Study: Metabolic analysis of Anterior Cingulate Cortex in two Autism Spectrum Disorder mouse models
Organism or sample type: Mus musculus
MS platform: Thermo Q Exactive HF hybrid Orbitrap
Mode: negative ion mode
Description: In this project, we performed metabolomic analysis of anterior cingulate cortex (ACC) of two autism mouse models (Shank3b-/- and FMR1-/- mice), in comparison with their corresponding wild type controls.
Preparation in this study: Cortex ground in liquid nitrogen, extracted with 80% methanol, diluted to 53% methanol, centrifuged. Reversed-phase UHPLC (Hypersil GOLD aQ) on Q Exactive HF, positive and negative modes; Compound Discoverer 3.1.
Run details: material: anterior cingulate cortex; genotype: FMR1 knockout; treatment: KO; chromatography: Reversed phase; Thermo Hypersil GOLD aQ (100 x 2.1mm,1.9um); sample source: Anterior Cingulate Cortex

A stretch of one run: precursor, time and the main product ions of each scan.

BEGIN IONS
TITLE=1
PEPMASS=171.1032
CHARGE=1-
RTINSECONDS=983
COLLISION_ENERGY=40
140.9009 108
171.1033 999
END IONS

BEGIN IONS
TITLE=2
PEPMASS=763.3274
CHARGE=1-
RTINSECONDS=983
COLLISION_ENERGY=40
274.8822 999
302.3072 403
501.0948 394
519.0961 240
END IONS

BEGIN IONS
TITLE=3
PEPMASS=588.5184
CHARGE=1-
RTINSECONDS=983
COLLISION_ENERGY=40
86.0278 182
105.9924 250
230.0230 212
302.2882 999
328.2057 259
477.6825 211
588.5218 973
END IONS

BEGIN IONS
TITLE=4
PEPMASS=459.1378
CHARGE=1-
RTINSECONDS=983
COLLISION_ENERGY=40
117.9844 174
124.0499 213
209.1410 203
298.9352 235
302.2729 269
302.3083 423
459.1370 999
END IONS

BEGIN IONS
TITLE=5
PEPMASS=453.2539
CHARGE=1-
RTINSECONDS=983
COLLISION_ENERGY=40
56.2284 258
56.7696 313
59.0139 358
69.3544 322
114.4043 396
141.5257 336
302.2678 653
302.3097 999
360.6204 330
END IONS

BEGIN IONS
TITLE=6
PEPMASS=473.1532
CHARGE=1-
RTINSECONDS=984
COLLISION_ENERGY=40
78.8971 78
172.9510 71
228.9294 217
302.2889 297
316.1407 87
329.6787 88
423.1173 164
459.1386 130
473.1523 999
END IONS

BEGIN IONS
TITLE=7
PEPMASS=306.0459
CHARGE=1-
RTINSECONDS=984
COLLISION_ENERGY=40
160.8273 367
174.0246 999
175.0209 529
243.2491 320
288.0354 620
302.2932 479
END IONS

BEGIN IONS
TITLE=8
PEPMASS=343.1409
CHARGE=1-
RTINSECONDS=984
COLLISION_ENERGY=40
99.9261 255
154.1994 108
173.9440 157
176.8955 128
177.9030 357
193.9778 140
252.8047 133
293.0152 137
302.3055 523
343.1401 999
END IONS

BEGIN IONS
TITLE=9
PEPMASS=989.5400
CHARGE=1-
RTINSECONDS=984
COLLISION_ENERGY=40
78.9782 58
177.9417 64
302.2869 259
494.7041 73
501.0945 999
525.9628 90
727.3056 309
745.3134 275
END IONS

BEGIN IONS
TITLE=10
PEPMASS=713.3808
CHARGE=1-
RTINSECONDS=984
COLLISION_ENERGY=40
101.1366 293
199.9814 249
302.3058 999
484.3343 308
665.5979 316
713.3754 772
END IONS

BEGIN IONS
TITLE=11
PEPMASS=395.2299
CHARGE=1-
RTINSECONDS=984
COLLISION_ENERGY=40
59.0140 999
115.1337 37
209.9351 30
335.2080 64
END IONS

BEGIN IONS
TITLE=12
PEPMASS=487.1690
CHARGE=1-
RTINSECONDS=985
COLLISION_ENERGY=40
108.1432 87
242.9451 132
302.2860 99
454.1959 80
455.1372 165
487.1696 999
END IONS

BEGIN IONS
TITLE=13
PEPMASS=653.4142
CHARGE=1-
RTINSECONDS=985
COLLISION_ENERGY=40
51.0271 202
60.0705 203
275.0280 239
283.8646 254
302.2867 835
409.1923 999
653.4100 336
END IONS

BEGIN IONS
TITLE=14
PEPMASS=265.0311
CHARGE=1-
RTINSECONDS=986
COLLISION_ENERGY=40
96.9605 291
131.0140 265
133.0094 999
221.0258 250
247.0197 136
248.9136 107
250.8916 119
265.0309 351
END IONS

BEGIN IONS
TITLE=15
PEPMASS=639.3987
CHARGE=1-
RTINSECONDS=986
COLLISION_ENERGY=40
224.9714 34
363.1488 307
379.1420 45
381.1612 20
395.1754 999
458.7542 23
607.3664 22
639.3981 268
END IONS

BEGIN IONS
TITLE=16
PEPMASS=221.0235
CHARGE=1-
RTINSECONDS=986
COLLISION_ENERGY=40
57.3647 22
89.0024 89
209.3340 30
221.0239 999
END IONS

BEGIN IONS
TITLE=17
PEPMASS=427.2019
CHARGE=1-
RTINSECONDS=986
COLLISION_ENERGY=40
80.9696 51
168.9636 596
172.9550 59
177.9014 65
182.9790 999
302.2732 152
302.3149 94
363.1512 88
395.1749 227
411.1711 64
427.1988 332
END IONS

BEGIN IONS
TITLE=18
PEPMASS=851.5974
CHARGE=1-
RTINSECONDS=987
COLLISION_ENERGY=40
61.0894 91
93.9344 109
95.8604 93
101.9771 104
302.2814 255
302.3189 120
363.1499 152
591.3356 135
607.3728 999
851.5891 546
END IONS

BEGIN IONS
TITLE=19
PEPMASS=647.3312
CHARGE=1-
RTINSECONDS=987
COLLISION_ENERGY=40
64.9624 220
100.0722 265
101.1370 236
102.8703 232
127.1264 224
156.8250 244
177.1481 212
394.3173 247
647.3283 999
END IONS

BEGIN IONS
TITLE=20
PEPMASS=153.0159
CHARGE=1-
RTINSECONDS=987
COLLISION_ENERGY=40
71.0148 24
78.9594 55
133.0098 999
134.0093 32
153.0163 221
END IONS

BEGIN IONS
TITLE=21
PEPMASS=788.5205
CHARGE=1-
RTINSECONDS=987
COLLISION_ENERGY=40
61.9825 291
78.9593 999
152.9964 429
244.9938 298
281.2486 956
283.2651 759
302.2721 462
302.3115 535
327.2346 745
368.8622 290
616.7796 293
701.5051 619
750.9520 304
788.5250 486
END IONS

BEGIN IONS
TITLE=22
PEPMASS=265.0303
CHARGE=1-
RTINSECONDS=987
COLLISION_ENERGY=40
96.9604 217
113.0071 121
131.0145 269
133.0097 999
221.0229 170
247.0193 176
265.0322 416
END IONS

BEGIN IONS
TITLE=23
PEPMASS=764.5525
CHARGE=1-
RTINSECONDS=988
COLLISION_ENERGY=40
58.9507 153
59.0139 293
78.9590 255
149.8530 166
151.8581 148
227.2007 760
255.2330 999
274.8821 502
275.8800 237
281.2478 204
303.2320 431
520.1003 248
690.5040 718
END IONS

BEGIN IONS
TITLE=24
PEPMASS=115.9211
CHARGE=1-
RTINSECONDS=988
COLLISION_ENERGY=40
99.9261 402
100.9263 12
115.9210 999
END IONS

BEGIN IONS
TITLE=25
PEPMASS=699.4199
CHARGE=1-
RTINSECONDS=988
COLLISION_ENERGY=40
210.1451 191
255.2347 413
281.2499 569
302.2904 999
363.1492 339
395.1756 749
423.1160 419
455.1413 627
493.4554 204
529.1548 219
END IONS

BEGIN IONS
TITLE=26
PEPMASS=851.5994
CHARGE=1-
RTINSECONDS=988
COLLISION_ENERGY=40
77.9522 99
195.8566 99
235.1409 104
246.0037 116
250.2752 127
255.2329 150
302.2882 168
363.1492 255
418.3150 134
437.1678 236
454.8316 132
591.3392 166
607.3741 999
611.7980 122
781.4554 122
851.5978 569
END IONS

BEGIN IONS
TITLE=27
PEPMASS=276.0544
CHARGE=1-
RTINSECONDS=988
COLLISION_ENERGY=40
130.0177 999
131.0144 786
144.0334 295
145.0297 287
276.0551 619
END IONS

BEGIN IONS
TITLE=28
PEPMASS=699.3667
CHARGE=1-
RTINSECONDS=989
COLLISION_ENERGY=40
67.8899 79
78.9591 99
149.1194 93
255.2352 208
281.2518 184
302.3021 309
395.1749 257
423.1168 141
445.8221 119
455.1409 251
639.3948 222
639.8556 94
699.3662 999
END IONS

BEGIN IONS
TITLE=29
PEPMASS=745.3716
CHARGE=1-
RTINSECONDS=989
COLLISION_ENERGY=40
60.9707 209
78.9593 289
129.9994 231
140.0842 245
255.2337 753
281.2487 488
302.2810 383
327.2329 222
501.0906 862
685.3471 999
END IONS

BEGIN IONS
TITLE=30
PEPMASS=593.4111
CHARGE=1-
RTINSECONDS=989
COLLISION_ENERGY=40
66.9296 287
215.9702 323
302.3041 999
508.0867 330
END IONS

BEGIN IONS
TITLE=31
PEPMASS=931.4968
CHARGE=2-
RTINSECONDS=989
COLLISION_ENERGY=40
130.0386 269
141.6093 257
142.0383 237
302.2970 623
343.6159 233
394.9210 259
428.6527 270
454.8824 254
632.0598 239
690.0846 264
797.2242 309
807.8376 253
922.2086 257
931.4956 999
1112.4224 283
1210.3309 344
1564.9178 320
1784.9578 290
END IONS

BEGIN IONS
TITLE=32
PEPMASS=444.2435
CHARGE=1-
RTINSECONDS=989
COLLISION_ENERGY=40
101.1390 266
126.0590 245
194.8648 272
234.0252 267
444.2444 999
END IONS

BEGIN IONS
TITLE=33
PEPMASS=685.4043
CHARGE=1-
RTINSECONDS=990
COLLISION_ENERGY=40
95.8672 42
101.9358 41
210.9570 53
250.7987 43
302.2871 212
363.1491 415
365.1302 56
381.1600 999
423.1178 97
441.1271 119
459.1394 64
625.3827 495
END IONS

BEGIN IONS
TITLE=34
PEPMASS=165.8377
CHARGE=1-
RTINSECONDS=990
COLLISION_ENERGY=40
69.0443 72
146.0290 455
165.8380 999
END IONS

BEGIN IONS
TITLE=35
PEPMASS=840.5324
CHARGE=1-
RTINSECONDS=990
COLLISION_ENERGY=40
78.9043 298
255.2347 961
302.2764 999
327.2339 517
363.7733 327
419.4969 339
790.5386 503
END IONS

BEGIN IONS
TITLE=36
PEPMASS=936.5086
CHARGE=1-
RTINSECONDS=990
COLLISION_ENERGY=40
65.9092 77
68.0657 86
80.9643 108
115.9210 999
130.9442 598
255.2228 88
455.4261 93
463.0214 90
617.8383 101
745.3881 91
END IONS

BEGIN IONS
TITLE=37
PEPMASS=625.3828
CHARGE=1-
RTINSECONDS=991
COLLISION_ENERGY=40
210.9559 51
363.1497 342
365.1293 84
381.1600 999
381.2180 23
625.3823 239
END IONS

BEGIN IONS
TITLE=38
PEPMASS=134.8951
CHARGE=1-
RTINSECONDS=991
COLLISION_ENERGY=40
75.9509 9
99.9262 61
120.9778 15
134.8951 999
END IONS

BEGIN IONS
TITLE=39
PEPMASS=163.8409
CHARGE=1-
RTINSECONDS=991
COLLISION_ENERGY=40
67.9423 70
69.0823 76
85.0450 71
118.9249 68
119.9241 106
144.0333 327
163.8409 999
END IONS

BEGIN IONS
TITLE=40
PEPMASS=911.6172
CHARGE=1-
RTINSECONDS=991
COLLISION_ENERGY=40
243.2161 646
396.4744 690
539.1583 602
607.3621 999
619.5278 722
851.5825 797
END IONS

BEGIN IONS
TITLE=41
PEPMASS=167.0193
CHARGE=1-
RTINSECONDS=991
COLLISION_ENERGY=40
99.1382 147
125.0377 147
134.9932 271
141.9779 148
147.0253 999
153.0046 252
159.8251 135
END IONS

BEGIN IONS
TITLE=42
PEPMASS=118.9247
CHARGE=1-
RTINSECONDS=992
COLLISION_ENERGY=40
99.9259 21
101.9243 28
118.9246 999
END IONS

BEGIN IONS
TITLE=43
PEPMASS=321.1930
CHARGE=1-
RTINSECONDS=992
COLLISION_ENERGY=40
76.9702 321
94.9811 103
142.9258 46
150.9897 58
279.3235 50
303.1822 433
305.1615 106
321.1929 999
END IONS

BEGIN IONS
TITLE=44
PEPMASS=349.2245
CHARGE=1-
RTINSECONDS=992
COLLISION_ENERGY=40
74.9894 184
97.8907 186
302.3008 590
317.1982 199
349.2255 999
END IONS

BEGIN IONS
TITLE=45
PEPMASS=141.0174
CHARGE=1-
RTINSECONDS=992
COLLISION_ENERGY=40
59.0140 999
70.0157 139
81.5020 155
104.4108 134
118.7278 127
END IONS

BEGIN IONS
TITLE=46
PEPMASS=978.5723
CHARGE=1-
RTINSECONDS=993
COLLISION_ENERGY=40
78.9592 999
132.0368 692
149.1739 777
292.9613 753
315.7286 706
833.9651 721
END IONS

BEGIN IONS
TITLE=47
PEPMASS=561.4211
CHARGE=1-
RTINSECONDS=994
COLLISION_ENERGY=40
94.8008 107
153.5450 123
295.3827 134
373.3690 131
561.4196 999
END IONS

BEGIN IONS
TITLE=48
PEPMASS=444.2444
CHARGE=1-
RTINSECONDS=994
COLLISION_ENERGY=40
101.1353 281
146.9243 300
154.0715 318
233.2478 272
444.2443 999
END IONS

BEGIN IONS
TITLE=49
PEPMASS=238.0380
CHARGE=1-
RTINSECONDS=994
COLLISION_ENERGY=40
54.5927 145
59.0140 999
60.0173 187
66.3006 162
70.1651 206
120.8357 180
END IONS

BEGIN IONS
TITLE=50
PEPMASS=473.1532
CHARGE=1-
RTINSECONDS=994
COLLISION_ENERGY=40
53.9966 91
100.9581 83
116.1028 85
201.1683 97
228.9288 237
270.9238 132
302.3077 358
372.1154 104
404.3795 106
423.1125 103
441.1279 117
455.1402 153
473.1503 999
END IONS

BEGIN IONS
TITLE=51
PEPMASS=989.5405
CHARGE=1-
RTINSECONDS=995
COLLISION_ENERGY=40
262.7057 76
302.2956 167
501.0943 999
510.8624 81
727.3010 165
745.3109 294
789.1568 78
END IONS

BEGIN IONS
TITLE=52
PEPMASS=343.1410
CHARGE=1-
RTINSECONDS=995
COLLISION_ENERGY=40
52.0485 302
99.9260 814
115.9209 319
147.0838 264
150.8777 286
177.9031 430
234.8351 255
242.0807 289
258.8216 284
343.1414 999
END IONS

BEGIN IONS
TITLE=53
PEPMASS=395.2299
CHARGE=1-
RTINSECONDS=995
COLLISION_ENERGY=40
59.0140 999
242.1132 48
302.2985 64
335.2098 115
END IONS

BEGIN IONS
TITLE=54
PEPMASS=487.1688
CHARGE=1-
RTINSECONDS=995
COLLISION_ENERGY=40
242.9453 167
284.9385 106
302.2884 384
455.1410 139
471.1338 96
487.1686 999
END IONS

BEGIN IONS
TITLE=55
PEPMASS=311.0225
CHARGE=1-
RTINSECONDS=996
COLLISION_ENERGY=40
125.8661 924
172.9445 882
293.0119 999
END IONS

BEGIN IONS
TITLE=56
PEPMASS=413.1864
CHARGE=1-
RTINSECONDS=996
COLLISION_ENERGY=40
61.9305 35
98.8727 38
154.9477 198
168.9637 999
186.9740 56
262.8759 44
381.1564 46
413.1860 151
END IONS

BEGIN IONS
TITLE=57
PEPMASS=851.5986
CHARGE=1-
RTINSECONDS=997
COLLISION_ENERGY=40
77.9257 211
212.9558 204
302.3021 368
474.0298 225
497.9197 247
544.1064 270
607.3706 999
650.6087 230
800.8005 233
817.6141 257
851.5899 665
END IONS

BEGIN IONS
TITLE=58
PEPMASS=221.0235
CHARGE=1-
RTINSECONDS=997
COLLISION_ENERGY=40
60.0841 14
87.0067 32
88.0064 23
89.0026 110
203.0124 24
219.0314 23
221.0237 999
END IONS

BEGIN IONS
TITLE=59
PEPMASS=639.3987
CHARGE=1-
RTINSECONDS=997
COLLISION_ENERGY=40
132.9283 31
302.2848 129
363.1496 254
379.1441 58
395.1759 999
607.3605 38
639.3967 271
END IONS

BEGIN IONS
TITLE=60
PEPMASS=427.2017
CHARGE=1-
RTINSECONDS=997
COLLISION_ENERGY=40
168.9637 539
182.9790 999
279.8047 76
363.1487 114
395.1763 244
427.1992 222
END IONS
